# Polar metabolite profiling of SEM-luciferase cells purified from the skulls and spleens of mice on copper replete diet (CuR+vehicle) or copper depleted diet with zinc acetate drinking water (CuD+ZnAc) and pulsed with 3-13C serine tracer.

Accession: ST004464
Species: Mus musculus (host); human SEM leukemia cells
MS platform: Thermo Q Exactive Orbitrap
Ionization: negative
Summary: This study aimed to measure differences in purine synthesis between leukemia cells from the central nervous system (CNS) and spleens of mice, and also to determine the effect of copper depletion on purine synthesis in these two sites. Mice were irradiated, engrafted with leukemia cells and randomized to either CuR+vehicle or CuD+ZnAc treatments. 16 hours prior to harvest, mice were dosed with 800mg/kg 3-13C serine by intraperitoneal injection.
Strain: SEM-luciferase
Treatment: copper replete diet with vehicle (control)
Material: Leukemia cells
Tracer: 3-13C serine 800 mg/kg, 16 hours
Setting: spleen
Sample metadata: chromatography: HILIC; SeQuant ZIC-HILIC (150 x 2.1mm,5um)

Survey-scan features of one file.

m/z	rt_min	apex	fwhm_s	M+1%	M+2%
529.085	9.29	4.6e5	14	-	-
327.181	9.29	4.1e5	7	-	-
347.005	9.29	4.0e5	5	-	-
406.010	9.29	4.0e5	17	-	-
126.986	9.29	4.0e5	29	-	-
130.015	9.29	3.7e5	30	-	-
346.026	9.29	3.2e5	22	-	-
197.913	9.29	2.8e5	7	-	-
533.067	9.31	3.1e6	11	22	-
750.065	9.31	2.8e6	8	25	-
136.041	9.31	9.7e5	27	-	-
280.023	9.31	9.1e5	14	-	-
466.003	9.31	9.0e5	15	-	-
129.014	9.31	8.8e5	10	-	-
140.036	9.31	8.6e5	7	-	-
86.001	9.31	7.9e5	23	-	-
158.926	9.31	7.1e5	13	-	-
801.120	9.31	6.9e5	14	-	-
447.993	9.31	6.7e5	11	-	-
242.177	9.31	6.6e5	48	-	-
207.051	9.31	5.9e5	33	-	-
602.056	9.31	5.7e5	11	-	-
586.994	9.31	5.0e5	34	-	-
193.008	9.31	4.9e5	48	-	-
128.031	9.31	4.0e5	8	-	-
154.994	9.31	3.8e5	11	-	-
377.018	9.31	3.5e5	23	-	-
418.045	9.31	3.2e5	19	-	-
448.006	9.33	2.0e6	14	18	-
191.011	9.33	1.1e6	15	-	-
147.025	9.33	1.0e6	9	-	-
164.057	9.33	8.9e5	15	-	-
637.061	9.33	8.6e5	6	-	-
217.017	9.33	8.5e5	18	-	-
313.045	9.33	6.7e5	10	-	-
209.057	9.33	5.5e5	24	-	-
112.041	9.33	5.4e5	37	-	-
87.010	9.33	4.7e5	16	-	-
311.063	9.33	4.0e5	15	-	-
106.508	9.33	3.8e5	9	-	-
100.987	9.33	3.7e5	24	-	-
785.125	9.33	3.6e5	7	-	-
423.079	9.33	3.3e5	10	-	-
198.062	9.33	3.0e5	13	-	-
207.031	9.33	2.9e5	15	-	-
73.030	9.35	1.9e6	21	-	-
393.038	9.35	1.5e6	15	-	-
210.029	9.35	1.3e6	13	-	-
212.508	9.35	1.3e6	10	-	-
640.036	9.35	1.2e6	13	-	-
166.044	9.35	9.1e5	23	-	-
789.146	9.35	8.7e5	15	-	-
100.012	9.35	7.3e5	32	-	-
177.041	9.35	7.1e5	30	-	-
529.123	9.35	6.4e5	14	-	-
208.047	9.35	5.1e5	26	-	-
875.036	9.35	4.9e5	8	-	-
930.118	9.35	4.4e5	8	-	-
181.992	9.35	3.8e5	10	-	-
103.040	9.35	3.8e5	10	-	-
351.095	9.35	3.5e5	10	-	-
190.949	9.35	3.4e5	14	-	-
258.039	9.36	2.7e6	14	-	-
135.051	9.36	1.2e6	15	-	-
423.041	9.36	1.1e6	17	-	-
191.028	9.36	1.0e6	16	-	-
175.033	9.36	1.0e6	25	-	-
197.996	9.36	9.1e5	34	-	-
406.994	9.36	4.3e5	8	-	-
140.983	9.36	3.9e5	31	-	-
556.096	9.36	3.8e5	8	-	-
636.062	9.36	3.5e5	6	-	-
147.036	9.38	1.1e6	8	-	-
596.024	9.38	5.3e5	10	-	-
201.018	9.38	4.2e5	15	-	-
709.178	9.38	3.8e5	8	-	-
123.009	9.38	3.1e5	9	-	-
128.980	9.38	3.0e5	13	-	-
213.982	9.40	4.3e6	57	-	-
425.004	9.40	4.1e6	11	-	-
628.060	9.40	1.8e6	13	27	-
443.015	9.40	1.8e6	13	-	-
365.055	9.40	1.5e6	15	-	-
820.088	9.40	1.0e6	7	-	-
211.035	9.40	7.0e5	14	-	-
584.125	9.40	7.0e5	11	-	-
282.039	9.40	6.0e5	10	-	-
617.034	9.40	5.0e5	7	-	-
583.062	9.40	3.9e5	11	-	-
167.989	9.40	3.3e5	14	-	-
164.072	9.40	3.0e5	19	-	-
426.057	9.42	4.0e6	17	-	-
273.039	9.42	3.8e6	15	13	27
379.030	9.42	2.1e6	10	-	-
119.035	9.42	1.9e6	29	-	-
494.049	9.42	1.4e6	15	-	-
190.036	9.42	1.2e6	38	-	-
405.030	9.42	8.6e5	17	-	-
505.066	9.42	8.3e5	17	-	-
538.084	9.42	7.0e5	13	-	-
483.077	9.42	6.7e5	8	-	-
486.148	9.42	5.4e5	10	-	-
599.021	9.42	5.3e5	8	-	-
319.049	9.42	5.0e5	11	-	-
392.097	9.42	4.9e5	17	-	-
124.041	9.42	4.7e5	68	-	-
172.026	9.42	3.6e5	29	-	-
362.043	9.42	3.5e5	8	-	-
172.958	9.42	3.2e5	8	-	-
337.332	9.42	2.4e5	10	-	-
71.014	9.44	2.9e6	17	-	-
130.999	9.44	1.7e6	22	-	-
152.981	9.44	1.5e6	21	-	-
253.051	9.44	1.1e6	11	-	-
343.030	9.44	7.6e5	14	-	-
566.115	9.44	7.4e5	17	-	-
342.077	9.44	7.0e5	31	-	-
84.009	9.44	4.7e5	55	-	-
251.018	9.44	3.8e5	14	-	-
405.069	9.44	2.4e5	10	-	-
83.014	9.46	4.0e6	26	-	-
168.991	9.46	3.1e6	14	-	-
191.011	9.46	1.3e6	18	-	-
465.067	9.46	1.1e6	10	-	-
147.024	9.46	1.1e6	24	-	-
129.015	9.46	9.7e5	18	-	-
290.089	9.46	8.6e5	14	-	-
112.052	9.46	6.5e5	9	-	-
441.052	9.46	5.5e5	19	-	-
504.158	9.46	4.3e5	11	-	-
479.086	9.46	3.8e5	18	-	-
98.490	9.46	3.7e5	18	-	-
381.544	9.48	2.9e6	19	-	-
322.045	9.48	1.2e6	14	-	-
191.013	9.48	1.2e6	6	-	-
183.007	9.48	9.5e5	24	-	-
221.082	9.48	6.4e5	32	-	-
275.014	9.48	4.1e5	42	-	-
131.026	9.48	2.8e5	11	-	-
352.973	9.48	2.8e5	18	-	-
122.986	9.48	2.6e5	9	-	-
202.073	9.50	3.4e6	18	-	-
147.036	9.50	1.2e6	15	-	-
769.080	9.50	7.9e5	7	-	-
385.052	9.50	6.8e5	18	-	-
422.076	9.50	6.1e5	21	-	-
435.056	9.50	6.0e5	13	-	-
91.040	9.50	4.3e5	18	-	-
963.092	9.50	4.2e5	13	-	-
557.080	9.52	2.3e6	13	25	-
954.127	9.52	9.9e5	8	-	-
515.106	9.52	9.5e5	6	-	-
464.049	9.52	8.8e5	6	-	-
774.075	9.52	8.8e5	9	42	-
567.044	9.52	7.9e5	8	-	-
482.041	9.52	6.0e5	16	-	-
274.010	9.52	5.5e5	9	-	-
214.986	9.52	4.0e5	24	-	-
100.988	9.52	3.8e5	14	-	-
332.040	9.54	2.4e6	13	-	-
708.065	9.54	1.1e6	9	-	-
292.021	9.54	9.4e5	10	-	-
249.026	9.54	3.0e5	9	-	-
270.039	9.56	1.6e6	14	-	-
288.050	9.56	1.2e6	13	-	-
382.045	9.56	1.1e6	15	61	-
354.022	9.56	9.9e5	11	-	-
888.119	9.56	9.0e5	10	-	-
184.062	9.56	5.7e5	10	-	-
310.032	9.56	4.8e5	9	-	-
233.031	9.56	4.2e5	29	-	-
181.992	9.56	3.8e5	10	-	-
263.041	9.56	2.8e5	13	-	-
173.515	9.56	2.5e5	8	-	-
481.041	9.57	3.1e6	17	47	-
201.005	9.57	1.7e6	26	-	-
140.056	9.57	8.0e5	7	-	-
411.060	9.57	7.9e5	9	-	-
312.027	9.57	6.4e5	15	-	-
849.086	9.57	6.1e5	9	-	-
229.083	9.57	6.0e5	13	-	-
171.042	9.57	5.8e5	18	-	-
403.557	9.57	5.5e5	11	-	-
962.130	9.57	3.7e5	5	-	-
821.110	9.57	3.4e5	7	-	-
251.041	9.57	2.8e5	13	-	-
140.006	9.59	2.9e6	10	-	-
323.079	9.59	2.3e6	16	-	-
140.017	9.59	2.2e6	16	-	-
350.051	9.59	2.1e6	14	-	-
140.019	9.59	1.1e6	16	-	-
614.080	9.59	7.2e5	11	-	-
605.118	9.59	7.0e5	10	-	-
231.051	9.59	3.6e5	13	-	-
525.151	9.59	3.5e5	8	-	-
276.129	9.59	3.3e5	8	-	-
269.055	9.59	2.9e5	9	-	-
249.062	9.59	2.3e5	10	-	-
80.965	9.61	1.7e6	6	-	-
755.103	9.61	1.6e6	8	-	-
